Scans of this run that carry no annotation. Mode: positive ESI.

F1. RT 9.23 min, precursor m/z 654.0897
123.039 (11)
181.080 (8)
184.889 (4)
193.082 (7)
195.098 (5)
197.078 (5)
209.072 (5)
226.944 (4)
235.124 (3)
237.105 (6)
253.102 (5)
253.139 (4)
293.132 (4)
635.395 (3)
635.894 (4)
651.352 (5)
651.431 (4)
654.090 (100)

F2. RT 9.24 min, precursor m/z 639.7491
123.040 (13)
137.056 (5)
163.071 (4)
181.081 (5)
183.065 (3)
195.096 (3)
197.074 (4)
200.948 (8)
226.949 (4)
237.108 (5)
277.136 (4)
281.130 (3)
283.263 (7)
311.293 (8)
369.179 (3)
637.302 (4)
637.342 (3)
639.750 (100)

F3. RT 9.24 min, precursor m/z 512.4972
88.074 (12)
123.040 (28)
137.055 (13)
142.936 (17)
179.102 (11)
181.081 (13)
197.077 (14)
209.076 (12)
228.230 (15)
237.104 (10)
253.099 (9)
256.260 (99)
257.265 (13)
267.114 (10)
283.260 (96)
284.264 (16)
311.292 (15)
512.499 (100)

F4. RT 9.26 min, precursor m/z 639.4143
123.040 (8)
137.056 (7)
181.084 (4)
184.884 (4)
193.080 (4)
195.095 (4)
197.074 (7)
200.951 (3)
223.092 (3)
226.950 (4)
235.127 (4)
237.107 (4)
255.115 (3)
283.260 (6)
295.148 (3)
311.140 (4)
637.307 (4)
639.415 (100)

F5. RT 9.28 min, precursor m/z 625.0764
477.983 (4)
539.999 (12)
558.009 (4)
622.022 (100)
623.025 (18)
625.072 (8)

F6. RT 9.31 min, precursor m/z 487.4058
90.974 (4)
123.038 (6)
137.057 (2)
158.961 (4)
181.080 (5)
193.080 (4)
195.098 (3)
209.075 (4)
221.108 (3)
223.094 (2)
239.084 (2)
255.117 (4)
271.110 (3)
295.145 (3)
431.343 (2)
485.263 (3)
485.385 (12)
487.407 (100)

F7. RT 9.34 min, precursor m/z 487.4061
123.039 (11)
137.054 (4)
165.086 (3)
181.079 (3)
183.058 (3)
193.081 (3)
207.092 (3)
209.074 (7)
211.093 (3)
223.088 (4)
224.092 (2)
255.118 (4)
265.102 (3)
281.139 (3)
485.265 (3)
485.353 (3)
485.392 (13)
487.405 (100)

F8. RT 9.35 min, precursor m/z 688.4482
123.038 (8)
137.053 (4)
181.080 (4)
195.095 (5)
197.075 (4)
223.090 (3)
226.946 (3)
237.108 (3)
249.104 (3)
253.099 (5)
255.117 (3)
311.140 (3)
329.154 (3)
685.441 (6)
685.512 (3)
686.352 (3)
686.421 (4)
688.446 (100)

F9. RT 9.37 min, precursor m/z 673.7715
123.040 (9)
137.054 (4)
181.079 (5)
193.079 (3)
195.098 (2)
200.949 (10)
237.106 (4)
253.098 (2)
269.134 (2)
311.144 (3)
336.925 (3)
670.936 (3)
671.362 (2)
671.413 (2)
671.501 (3)
671.923 (3)
672.168 (4)
673.771 (100)

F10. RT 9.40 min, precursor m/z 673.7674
123.040 (7)
137.054 (3)
153.050 (2)
193.078 (4)
195.099 (3)
200.948 (10)
209.079 (2)
226.948 (2)
237.104 (5)
253.101 (2)
255.113 (3)
293.130 (3)
311.139 (2)
329.152 (3)
351.174 (2)
671.334 (3)
671.474 (5)
673.767 (100)

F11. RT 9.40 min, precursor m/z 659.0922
123.038 (4)
123.076 (2)
153.047 (2)
181.079 (4)
184.884 (2)
195.096 (2)
197.071 (4)
221.113 (3)
226.947 (2)
235.127 (2)
237.107 (3)
279.123 (2)
655.581 (2)
657.347 (3)
657.405 (3)
657.478 (4)
657.540 (3)
659.093 (100)

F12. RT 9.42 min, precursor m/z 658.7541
123.038 (8)
137.053 (4)
158.960 (2)
181.078 (4)
195.095 (3)
197.072 (3)
209.072 (4)
223.086 (3)
235.130 (2)
251.121 (3)
295.145 (3)
311.132 (3)
320.856 (4)
329.147 (2)
337.157 (3)
599.485 (3)
639.144 (3)
658.754 (100)

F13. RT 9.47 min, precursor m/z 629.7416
123.039 (6)
137.055 (4)
179.062 (3)
181.080 (6)
184.884 (4)
193.078 (3)
195.095 (3)
209.076 (4)
226.945 (3)
237.102 (3)
251.119 (3)
255.115 (3)
329.156 (3)
571.459 (4)
627.475 (4)
627.896 (7)
628.141 (13)
629.739 (100)

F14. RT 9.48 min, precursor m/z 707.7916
123.039 (6)
133.083 (2)
137.055 (3)
181.078 (2)
193.077 (2)
197.074 (2)
200.947 (5)
211.090 (2)
226.947 (2)
237.105 (2)
255.115 (2)
336.917 (2)
385.179 (2)
705.354 (2)
705.446 (2)
706.102 (2)
706.264 (2)
707.790 (100)

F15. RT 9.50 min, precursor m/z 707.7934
123.041 (5)
137.055 (3)
147.098 (2)
181.080 (3)
193.083 (1)
195.096 (2)
197.072 (2)
200.946 (5)
226.946 (1)
237.106 (3)
253.098 (1)
255.114 (3)
311.141 (2)
336.925 (2)
705.301 (2)
705.454 (2)
705.932 (1)
707.791 (100)

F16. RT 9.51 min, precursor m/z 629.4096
123.038 (7)
137.055 (5)
179.063 (4)
179.100 (4)
181.079 (6)
195.095 (7)
197.074 (7)
221.112 (5)
237.107 (5)
251.121 (4)
255.113 (4)
267.115 (7)
295.148 (4)
313.157 (4)
323.144 (4)
627.483 (8)
627.896 (6)
629.407 (100)

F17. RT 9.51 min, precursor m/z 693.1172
123.040 (4)
137.055 (2)
181.080 (5)
197.074 (2)
209.073 (2)
216.920 (2)
226.949 (4)
237.105 (2)
269.131 (2)
690.436 (4)
690.515 (2)
690.632 (2)
691.238 (3)
691.346 (2)
691.425 (3)
691.475 (2)
691.589 (3)
693.116 (100)

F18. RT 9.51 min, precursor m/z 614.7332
123.039 (14)
137.055 (12)
184.888 (4)
193.080 (4)
195.095 (6)
197.074 (5)
209.075 (6)
237.107 (9)
253.100 (7)
255.115 (4)
279.117 (4)
309.159 (4)
311.142 (7)
329.157 (5)
611.414 (11)
611.914 (13)
612.403 (7)
614.735 (100)

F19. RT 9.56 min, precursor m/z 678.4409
123.041 (2)
137.053 (2)
179.065 (2)
197.077 (3)
200.948 (13)
223.089 (2)
271.107 (2)
295.148 (2)
309.163 (2)
329.152 (3)
336.919 (3)
664.669 (2)
675.428 (4)
675.682 (4)
675.919 (3)
676.418 (2)
676.743 (2)
678.441 (100)

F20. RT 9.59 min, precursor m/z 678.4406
123.039 (2)
137.053 (2)
181.080 (2)
195.097 (2)
200.948 (12)
209.075 (2)
226.945 (3)
329.149 (2)
336.919 (3)
365.188 (2)
447.371 (2)
664.678 (2)
675.419 (3)
675.521 (4)
675.915 (2)
676.430 (2)
676.515 (2)
678.440 (100)

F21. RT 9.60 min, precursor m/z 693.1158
123.039 (3)
158.962 (3)
184.884 (4)
193.083 (3)
197.075 (3)
221.114 (3)
226.948 (7)
237.107 (3)
255.116 (3)
307.146 (3)
329.151 (5)
352.795 (3)
649.090 (3)
690.632 (3)
691.047 (3)
691.360 (3)
691.445 (6)
693.116 (100)

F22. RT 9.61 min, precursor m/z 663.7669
123.040 (5)
137.055 (2)
158.960 (2)
179.065 (2)
184.885 (2)
197.074 (3)
200.949 (2)
209.073 (2)
226.948 (4)
237.105 (2)
252.872 (3)
295.144 (2)
320.859 (2)
329.158 (2)
660.519 (2)
661.212 (2)
661.509 (2)
663.765 (100)

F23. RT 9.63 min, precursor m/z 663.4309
123.038 (7)
137.053 (2)
184.885 (3)
193.081 (3)
195.097 (2)
197.075 (2)
200.948 (3)
221.112 (2)
226.946 (2)
237.105 (2)
252.873 (4)
271.108 (2)
311.143 (2)
320.859 (4)
660.510 (2)
660.899 (2)
661.531 (4)
663.431 (100)

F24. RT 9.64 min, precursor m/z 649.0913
123.040 (3)
137.054 (2)
181.079 (4)
193.080 (2)
197.076 (4)
237.104 (3)
253.134 (2)
255.117 (2)
329.150 (4)
631.402 (3)
631.649 (4)
631.904 (3)
646.538 (2)
647.300 (2)
647.348 (2)
647.448 (2)
647.513 (2)
649.090 (100)

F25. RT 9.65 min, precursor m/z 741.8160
123.040 (4)
137.055 (4)
177.107 (3)
181.078 (2)
200.948 (6)
223.089 (3)
253.097 (3)
732.449 (3)
738.316 (2)
738.480 (2)
738.573 (4)
739.477 (3)
739.947 (3)
740.037 (3)
740.123 (4)
740.183 (4)
740.260 (4)
741.814 (100)

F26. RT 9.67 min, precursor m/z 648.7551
123.038 (7)
137.055 (3)
138.060 (4)
163.071 (3)
181.080 (4)
193.081 (3)
195.097 (3)
197.076 (5)
209.073 (3)
237.106 (3)
251.119 (3)
267.112 (3)
307.141 (2)
329.150 (3)
341.151 (3)
631.909 (3)
645.509 (3)
648.755 (100)

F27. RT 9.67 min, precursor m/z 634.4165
123.039 (7)
158.960 (5)
181.079 (3)
197.074 (5)
209.076 (5)
226.946 (7)
237.103 (3)
255.115 (4)
313.159 (3)
329.155 (4)
620.392 (3)
620.641 (4)
631.399 (7)
631.513 (4)
631.651 (13)
631.893 (7)
632.149 (5)
634.416 (100)

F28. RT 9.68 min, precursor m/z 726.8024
123.037 (4)
137.055 (2)
181.079 (2)
195.096 (2)
197.075 (2)
223.090 (2)
235.127 (2)
251.121 (2)
255.113 (2)
329.155 (2)
685.417 (3)
716.445 (2)
719.440 (2)
723.454 (3)
723.609 (2)
725.220 (2)
725.290 (3)
726.804 (100)

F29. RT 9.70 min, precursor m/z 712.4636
123.039 (3)
181.080 (2)
195.097 (1)
197.074 (1)
200.949 (2)
209.073 (2)
223.092 (2)
235.129 (1)
237.106 (2)
253.103 (1)
295.146 (1)
307.146 (1)
709.318 (2)
709.432 (2)
710.457 (1)
710.770 (1)
710.849 (1)
712.462 (100)

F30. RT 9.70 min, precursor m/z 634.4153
123.039 (9)
137.056 (7)
181.080 (7)
209.075 (4)
226.946 (10)
237.101 (3)
255.117 (5)
294.859 (4)
329.150 (7)
362.844 (3)
571.501 (3)
631.398 (6)
631.478 (4)
631.645 (11)
631.899 (7)
632.158 (3)
632.412 (3)
634.414 (100)

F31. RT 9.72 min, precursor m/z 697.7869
123.039 (4)
137.054 (4)
179.063 (1)
193.080 (2)
197.074 (2)
209.074 (2)
221.113 (1)
226.947 (3)
237.106 (2)
311.139 (2)
325.155 (2)
329.150 (2)
385.180 (1)
679.177 (2)
679.436 (2)
695.333 (1)
695.426 (1)
697.788 (100)

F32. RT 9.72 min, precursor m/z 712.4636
123.038 (5)
137.055 (2)
177.110 (1)
181.081 (2)
197.075 (2)
200.948 (2)
213.103 (1)
237.107 (2)
323.139 (1)
341.154 (1)
351.175 (2)
709.330 (2)
709.404 (1)
709.455 (2)
710.438 (2)
710.623 (1)
710.825 (3)
712.463 (100)

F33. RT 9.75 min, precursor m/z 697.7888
123.040 (3)
137.053 (1)
158.965 (1)
181.080 (2)
197.075 (3)
209.074 (1)
211.091 (1)
226.947 (3)
235.128 (1)
255.116 (1)
329.155 (1)
678.931 (1)
679.190 (1)
679.427 (2)
679.679 (1)
694.435 (1)
695.488 (1)
697.788 (100)

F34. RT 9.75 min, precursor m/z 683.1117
123.039 (4)
137.056 (3)
181.079 (3)
195.097 (2)
197.074 (4)
237.109 (2)
251.084 (2)
255.111 (2)
277.138 (2)
309.160 (2)
369.182 (2)
667.926 (2)
668.175 (2)
668.426 (3)
679.428 (4)
679.674 (2)
681.436 (1)
683.112 (100)

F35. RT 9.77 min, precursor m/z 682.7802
123.040 (4)
137.055 (3)
158.959 (2)
181.079 (2)
193.080 (3)
195.096 (2)
197.075 (2)
209.075 (2)
223.087 (2)
237.107 (3)
253.137 (2)
255.116 (2)
668.177 (4)
668.423 (2)
679.174 (3)
679.441 (5)
680.459 (2)
682.778 (100)

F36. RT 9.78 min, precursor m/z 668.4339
123.040 (5)
137.054 (3)
158.961 (5)
181.078 (4)
195.094 (4)
197.075 (5)
200.950 (4)
209.074 (3)
226.948 (5)
237.107 (3)
253.097 (3)
311.143 (3)
329.152 (3)
381.187 (3)
665.434 (2)
666.436 (5)
666.691 (4)
668.438 (100)

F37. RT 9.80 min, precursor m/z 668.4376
123.040 (5)
137.054 (3)
158.960 (2)
181.081 (2)
195.097 (3)
197.074 (2)
209.073 (2)
226.946 (4)
237.107 (3)
251.124 (2)
255.116 (2)
295.149 (2)
329.150 (2)
665.942 (2)
666.195 (2)
666.439 (3)
666.690 (3)
668.437 (100)

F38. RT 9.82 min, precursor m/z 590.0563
123.039 (8)
181.080 (5)
197.075 (4)
587.414 (4)
587.540 (100)
588.543 (48)
590.055 (77)

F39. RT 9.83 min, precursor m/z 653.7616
123.039 (4)
181.081 (3)
193.080 (5)
195.095 (3)
197.074 (3)
209.075 (2)
226.946 (2)
235.126 (2)
253.103 (2)
255.115 (2)
267.116 (2)
295.146 (2)
309.168 (2)
329.152 (3)
634.898 (3)
635.155 (7)
635.405 (4)
653.762 (100)

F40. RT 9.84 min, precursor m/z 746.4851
89.058 (2)
123.039 (3)
137.055 (2)
200.948 (4)
223.088 (2)
237.105 (1)
267.114 (2)
329.148 (2)
336.921 (3)
387.191 (1)
734.821 (2)
735.888 (1)
736.025 (2)
740.332 (2)
740.458 (2)
742.460 (2)
744.474 (2)
746.485 (100)

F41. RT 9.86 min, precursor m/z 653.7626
123.039 (4)
137.054 (4)
181.080 (3)
195.097 (3)
197.076 (2)
209.075 (2)
226.950 (2)
237.103 (3)
255.115 (2)
267.116 (3)
295.142 (3)
329.156 (2)
335.171 (2)
634.898 (3)
635.151 (5)
635.416 (2)
651.326 (2)
653.763 (100)

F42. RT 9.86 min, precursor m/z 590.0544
123.038 (6)
137.053 (4)
329.154 (5)
587.540 (100)
588.544 (48)
590.054 (73)

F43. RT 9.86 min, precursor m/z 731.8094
123.038 (2)
193.080 (2)
195.095 (1)
226.949 (2)
237.104 (1)
320.857 (1)
329.154 (1)
385.177 (1)
715.953 (1)
725.440 (1)
728.467 (2)
728.984 (2)
729.068 (2)
729.323 (3)
729.455 (4)
729.581 (4)
729.726 (2)
731.809 (100)

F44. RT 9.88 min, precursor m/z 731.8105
123.041 (2)
177.086 (1)
181.079 (2)
200.949 (1)
226.947 (2)
320.858 (1)
725.565 (1)
728.635 (1)
728.986 (1)
729.074 (2)
729.193 (2)
729.323 (2)
729.373 (2)
729.450 (2)
729.594 (2)
729.737 (2)
729.882 (1)
731.810 (100)

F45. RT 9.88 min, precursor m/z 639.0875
123.039 (6)
137.054 (6)
177.087 (3)
179.098 (3)
181.079 (7)
197.074 (3)
209.076 (3)
211.090 (4)
223.091 (5)
237.107 (4)
255.115 (3)
263.121 (3)
311.138 (4)
325.159 (3)
624.396 (3)
635.656 (4)
635.900 (4)
639.085 (100)

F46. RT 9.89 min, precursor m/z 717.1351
123.038 (2)
137.053 (3)
193.078 (2)
226.947 (2)
239.118 (2)
310.923 (2)
329.150 (2)
670.397 (2)
702.394 (2)
713.567 (2)
713.624 (2)
713.967 (2)
714.464 (3)
715.151 (2)
715.444 (4)
715.543 (3)
715.570 (3)
717.135 (100)

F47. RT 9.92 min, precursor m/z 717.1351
137.054 (2)
193.079 (1)
197.075 (1)
235.126 (1)
310.922 (1)
669.394 (3)
670.398 (2)
694.798 (1)
702.391 (4)
703.396 (2)
714.226 (1)
714.474 (2)
715.008 (2)
715.153 (2)
715.336 (1)
715.446 (2)
715.546 (2)
717.135 (100)

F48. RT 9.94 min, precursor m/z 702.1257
121.060 (2)
123.039 (4)
137.055 (2)
158.960 (2)
181.081 (3)
226.946 (6)
237.103 (2)
255.115 (3)
329.148 (2)
682.685 (3)
682.931 (5)
698.475 (12)
698.980 (25)
699.478 (15)
699.546 (4)
699.976 (3)
700.538 (2)
702.126 (100)

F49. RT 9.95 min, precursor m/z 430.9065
90.975 (57)
123.038 (31)
158.961 (100)
165.086 (23)
166.092 (6)
181.079 (9)
184.885 (19)
197.075 (8)
209.076 (12)
211.090 (7)
223.087 (15)
226.948 (36)
235.092 (11)
252.873 (7)
275.118 (7)
283.110 (7)
295.111 (11)
429.316 (14)

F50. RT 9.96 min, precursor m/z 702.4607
123.040 (3)
181.081 (1)
195.095 (2)
197.074 (2)
226.948 (7)
237.103 (2)
255.117 (1)
329.149 (2)
682.432 (2)
682.680 (2)
682.934 (2)
698.978 (9)
699.481 (8)
699.556 (2)
699.977 (4)
700.475 (2)
700.557 (2)
702.461 (100)

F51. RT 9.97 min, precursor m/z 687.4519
123.039 (8)
137.054 (2)
181.081 (3)
195.097 (4)
197.072 (2)
223.090 (3)
226.946 (3)
237.106 (3)
255.116 (4)
329.151 (2)
671.429 (4)
671.677 (5)
671.928 (5)
684.625 (3)
685.348 (4)
685.426 (6)
685.556 (5)
687.451 (100)

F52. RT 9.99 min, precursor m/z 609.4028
123.039 (3)
137.052 (2)
163.067 (1)
177.086 (2)
181.080 (2)
184.883 (2)
197.074 (4)
200.949 (17)
237.107 (1)
251.120 (3)
253.139 (2)
255.113 (2)
277.139 (2)
295.146 (2)
329.151 (1)
336.922 (2)
351.171 (2)
609.402 (100)

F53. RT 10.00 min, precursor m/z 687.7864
123.040 (5)
137.056 (3)
181.079 (2)
193.080 (2)
195.095 (2)
197.074 (2)
226.947 (2)
237.106 (2)
255.117 (3)
329.151 (3)
671.429 (3)
671.675 (3)
671.924 (3)
685.349 (2)
685.427 (4)
685.528 (3)
685.568 (3)
687.786 (100)

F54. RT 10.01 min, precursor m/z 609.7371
123.039 (4)
137.054 (1)
158.960 (1)
181.080 (2)
195.097 (2)
197.075 (3)
200.949 (13)
211.088 (1)
235.125 (1)
237.105 (3)
255.117 (2)
295.144 (1)
307.146 (1)
323.139 (1)
329.152 (1)
336.921 (2)
607.396 (2)
609.737 (100)

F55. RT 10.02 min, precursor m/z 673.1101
123.039 (5)
137.054 (3)
181.079 (3)
195.094 (3)
197.076 (3)
200.948 (8)
251.117 (2)
329.152 (4)
336.920 (2)
369.179 (2)
669.952 (3)
670.450 (4)
670.532 (2)
670.943 (3)
671.355 (3)
671.424 (7)
671.548 (6)
673.109 (100)

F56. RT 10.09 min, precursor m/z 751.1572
123.039 (3)
730.951 (2)
738.329 (3)
738.453 (2)
743.839 (3)
744.173 (2)
744.321 (3)
747.702 (2)
748.235 (2)
748.464 (3)
748.890 (2)
749.081 (3)
749.211 (4)
749.343 (4)
749.392 (2)
749.460 (5)
749.585 (3)
751.158 (100)

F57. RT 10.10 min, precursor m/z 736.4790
123.037 (2)
137.054 (2)
197.073 (2)
200.948 (2)
226.946 (3)
253.099 (2)
719.456 (2)
723.104 (2)
725.319 (1)
725.441 (2)
725.693 (2)
727.114 (1)
729.456 (1)
732.831 (2)
732.953 (3)
733.562 (3)
733.786 (1)
736.480 (100)

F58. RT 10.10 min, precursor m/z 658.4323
123.040 (9)
137.054 (8)
158.961 (4)
165.048 (4)
179.066 (4)
181.078 (7)
195.095 (4)
197.074 (4)
209.074 (5)
237.104 (9)
251.119 (4)
255.114 (5)
329.153 (5)
351.171 (4)
638.652 (9)
655.548 (10)
656.551 (6)
658.430 (100)

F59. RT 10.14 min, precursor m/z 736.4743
123.039 (3)
133.082 (2)
193.079 (2)
197.073 (2)
200.948 (2)
226.945 (3)
719.937 (2)
727.109 (2)
732.816 (3)
733.068 (3)
733.199 (2)
733.327 (3)
733.449 (5)
733.565 (3)
733.660 (2)
734.148 (2)
734.236 (2)
736.477 (100)

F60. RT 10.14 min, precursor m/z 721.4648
123.038 (2)
137.053 (1)
179.064 (2)
193.080 (2)
193.124 (1)
200.947 (1)
237.103 (1)
255.114 (1)
310.923 (2)
329.148 (2)
685.418 (2)
712.671 (2)
718.430 (2)
718.950 (2)
719.203 (3)
719.455 (3)
719.940 (2)
721.467 (100)

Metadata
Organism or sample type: Mus musculus
Mass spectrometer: maXis
Study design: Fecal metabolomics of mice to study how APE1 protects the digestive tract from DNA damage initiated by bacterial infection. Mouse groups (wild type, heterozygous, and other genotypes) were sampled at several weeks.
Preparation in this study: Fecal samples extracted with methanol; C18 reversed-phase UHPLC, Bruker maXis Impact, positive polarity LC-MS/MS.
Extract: methanol
Material: feces
Method: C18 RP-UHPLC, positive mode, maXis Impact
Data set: SEED Mouse Fecal
Tags: mouse, fecal, SEED
Accession: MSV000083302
